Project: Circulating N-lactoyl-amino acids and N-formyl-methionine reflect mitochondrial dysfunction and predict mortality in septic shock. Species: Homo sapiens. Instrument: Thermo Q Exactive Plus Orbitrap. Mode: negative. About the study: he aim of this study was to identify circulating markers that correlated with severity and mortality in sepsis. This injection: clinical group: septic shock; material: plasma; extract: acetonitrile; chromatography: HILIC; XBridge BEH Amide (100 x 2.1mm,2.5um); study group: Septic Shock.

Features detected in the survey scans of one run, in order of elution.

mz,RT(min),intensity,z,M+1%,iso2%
311.106,3.29,1.1e5,-,-,-
217.108,3.29,1.1e5,-,-,-
227.062,3.29,1.0e5,-,-,-
166.860,3.29,9.2e4,-,-,-
221.039,3.29,8.0e4,-,-,-
329.152,3.29,7.8e4,-,-,-
301.051,3.29,7.7e4,-,-,-
279.099,3.30,1.0e6,1,20,-
98.967,3.30,6.1e5,-,-,-
229.039,3.30,3.8e5,-,-,-
127.015,3.30,3.3e5,-,-,-
154.881,3.30,2.8e5,-,-,-
208.845,3.30,2.4e5,-,-,-
149.025,3.30,2.3e5,-,-,-
238.072,3.30,2.1e5,-,-,-
161.009,3.30,1.9e5,-,-,-
302.066,3.30,1.1e5,-,-,-
240.028,3.30,1.1e5,-,-,-
488.193,3.30,1.1e5,-,-,-
247.038,3.30,1.1e5,-,-,-
173.046,3.30,1.1e5,-,-,-
303.111,3.30,1.0e5,-,-,-
334.118,3.30,8.5e4,-,-,-
90.010,3.30,8.4e4,-,-,-
261.088,3.32,7.7e5,1,11,-
270.044,3.32,7.1e5,1,14,-
152.884,3.32,6.8e5,-,-,-
150.887,3.32,6.2e5,-,-,-
389.137,3.32,5.9e5,1,23,33
307.119,3.32,5.1e5,1,20,-
210.842,3.32,4.5e5,-,-,-
270.798,3.32,4.3e5,-,-,-
359.135,3.32,4.3e5,-,-,-
162.023,3.32,4.2e5,-,-,-
249.088,3.32,3.9e5,-,-,-
262.112,3.32,3.4e5,-,-,-
266.804,3.32,3.3e5,-,-,-
225.065,3.32,2.5e5,-,-,-
279.111,3.32,2.5e5,-,-,-
92.051,3.32,2.4e5,-,-,-
426.123,3.32,2.4e5,-,-,-
329.161,3.32,2.3e5,-,-,-
180.012,3.32,2.1e5,-,-,-
347.055,3.32,2.0e5,-,-,-
341.124,3.32,1.9e5,-,-,-
212.839,3.32,1.8e5,-,-,-
182.013,3.32,1.7e5,-,-,-
182.082,3.32,1.7e5,-,-,-
293.127,3.32,1.6e5,-,-,-
272.795,3.32,1.6e5,-,-,-
125.900,3.32,1.6e5,-,-,-
256.132,3.32,1.5e5,-,-,-
222.968,3.32,1.4e5,-,-,-
268.065,3.32,1.4e5,-,-,-
275.104,3.32,1.3e5,-,-,-
282.778,3.32,1.2e5,-,-,-
275.036,3.32,1.2e5,-,-,-
476.115,3.32,1.2e5,-,-,-
130.957,3.32,1.1e5,-,-,-
286.772,3.32,1.1e5,-,-,-
501.226,3.32,1.1e5,-,-,-
243.028,3.32,1.0e5,-,-,-
226.816,3.32,1.0e5,-,-,-
297.098,3.32,9.5e4,-,-,-
271.041,3.32,9.4e4,-,-,-
295.075,3.32,9.2e4,-,-,-
206.046,3.32,9.0e4,-,-,-
137.061,3.32,8.9e4,-,-,-
277.090,3.32,8.5e4,-,-,-
228.088,3.32,8.3e4,-,-,-
398.104,3.32,7.5e4,-,-,-
258.992,3.34,1.1e6,1,11,-
261.007,3.34,1.0e6,1,9,-
267.992,3.34,1.0e6,-,-,-
224.002,3.34,9.9e5,-,-,-
96.922,3.34,9.8e5,-,-,-
245.013,3.34,9.7e5,1,14,-
291.112,3.34,8.4e5,1,17,35
242.997,3.34,7.2e5,-,-,-
135.045,3.34,6.7e5,-,-,-
268.801,3.34,5.8e5,-,-,-
108.902,3.34,5.7e5,-,-,-
184.007,3.34,5.7e5,-,-,-
163.040,3.34,5.4e5,-,-,-
386.065,3.34,5.2e5,-,-,-
238.109,3.34,5.0e5,-,-,-
248.096,3.34,4.8e5,-,-,-
465.250,3.34,4.3e5,-,-,-
149.072,3.34,4.3e5,-,-,-
277.096,3.34,4.3e5,-,-,-
273.007,3.34,3.9e5,-,-,-
188.093,3.34,3.8e5,-,-,-
369.119,3.34,3.8e5,1,26,-
110.899,3.34,3.7e5,-,-,-
200.034,3.34,3.6e5,-,-,-
180.067,3.34,3.2e5,-,-,-
381.119,3.34,3.2e5,-,-,-
519.130,3.34,3.2e5,-,-,-
160.842,3.34,3.1e5,-,-,-
285.011,3.34,3.0e5,-,-,-
361.151,3.34,2.6e5,-,-,-
268.028,3.34,2.3e5,-,-,-
329.070,3.34,2.3e5,-,-,-
172.098,3.34,2.3e5,-,-,-
293.176,3.34,2.2e5,-,-,-
250.072,3.34,2.0e5,-,-,-
377.218,3.34,2.0e5,-,-,-
388.062,3.34,2.0e5,-,-,-
284.775,3.34,1.9e5,-,-,-
352.104,3.34,1.8e5,-,-,-
173.020,3.34,1.7e5,-,-,-
274.085,3.34,1.6e5,-,-,-
221.045,3.34,1.5e5,-,-,-
427.197,3.34,1.5e5,-,-,-
202.032,3.34,1.4e5,-,-,-
282.080,3.34,1.4e5,-,-,-
176.961,3.34,1.4e5,-,-,-
328.757,3.34,1.3e5,-,-,-
326.760,3.34,1.3e5,-,-,-
357.119,3.34,1.2e5,-,-,-
389.182,3.34,1.1e5,-,-,-
411.203,3.34,1.1e5,-,-,-
410.058,3.34,1.1e5,-,-,-
195.103,3.34,1.1e5,-,-,-
221.030,3.34,1.0e5,-,-,-
175.001,3.34,9.7e4,-,-,-
164.058,3.36,1.3e6,1,7,-
158.003,3.36,5.4e5,-,-,-
119.050,3.36,4.6e5,-,-,-
166.835,3.36,4.5e5,-,-,-
249.034,3.36,4.2e5,-,-,-
283.987,3.36,4.0e5,-,-,-
94.030,3.36,3.9e5,-,-,-
315.042,3.36,3.4e5,-,-,-
220.062,3.36,3.3e5,-,-,-
134.865,3.36,3.3e5,-,-,-
143.035,3.36,3.1e5,-,-,-
311.078,3.36,2.8e5,-,-,-
174.964,3.36,2.6e5,-,-,-
173.004,3.36,2.4e5,-,-,-
528.264,3.36,2.4e5,1,34,-
134.037,3.36,2.1e5,-,-,-
192.070,3.36,1.8e5,-,-,-
168.832,3.36,1.7e5,-,-,-
186.114,3.36,1.4e5,-,-,-
187.061,3.36,1.3e5,-,-,-
464.088,3.36,1.0e5,-,-,-
196.048,3.36,1.0e5,-,-,-
241.132,3.36,9.8e4,-,-,-
364.079,3.36,8.6e4,-,-,-
162.842,3.38,1.1e6,-,-,-
164.840,3.38,1.1e6,-,-,-
208.935,3.38,4.8e5,-,-,-
220.971,3.38,3.4e5,-,-,-
367.055,3.38,2.6e5,-,-,-
367.104,3.38,2.0e5,-,-,-
276.978,3.38,2.0e5,-,-,-
387.167,3.38,1.7e5,-,-,-
312.909,3.38,1.5e5,-,-,-
343.995,3.38,1.1e5,-,-,-
251.945,3.38,1.0e5,-,-,-
210.932,3.40,2.3e5,-,-,-
282.052,3.40,2.2e5,-,-,-
341.064,3.40,1.6e5,-,-,-
166.984,3.40,1.1e5,-,-,-
276.932,3.40,8.1e4,-,-,-
161.842,3.40,6.4e4,-,-,-
185.022,3.42,9.3e5,-,-,-
252.942,3.42,4.1e5,-,-,-
330.919,3.42,3.5e5,-,-,-
276.055,3.42,3.2e5,-,-,-
187.019,3.42,2.8e5,-,-,-
332.916,3.42,1.6e5,-,-,-
516.144,3.42,1.4e5,-,-,-
158.034,3.42,1.1e5,-,-,-
158.021,3.42,9.4e4,-,-,-
329.923,3.42,8.3e4,-,-,-
135.012,3.42,6.7e4,-,-,-
155.046,3.42,5.7e4,-,-,-
114.031,3.44,4.4e5,-,-,-
193.013,3.44,4.2e5,-,-,-
97.005,3.44,2.3e5,-,-,-
385.029,3.44,1.9e5,-,-,-
253.019,3.44,1.7e5,-,-,-
195.010,3.44,1.3e5,-,-,-
158.119,3.44,1.3e5,-,-,-
234.931,3.44,9.2e4,-,-,-
199.170,3.44,8.2e4,-,-,-
308.078,3.44,7.9e4,-,-,-
113.036,3.44,6.2e4,-,-,-
92.026,3.44,5.4e4,-,-,-
137.036,3.46,5.3e5,-,-,-
248.024,3.46,5.1e5,-,-,-
254.939,3.46,1.6e5,-,-,-
350.077,3.46,8.7e4,-,-,-
258.921,3.48,2.1e5,-,-,-
116.973,3.48,1.1e5,-,-,-
329.099,3.48,8.7e4,-,-,-
257.925,3.48,7.9e4,-,-,-
293.055,3.48,6.8e4,-,-,-
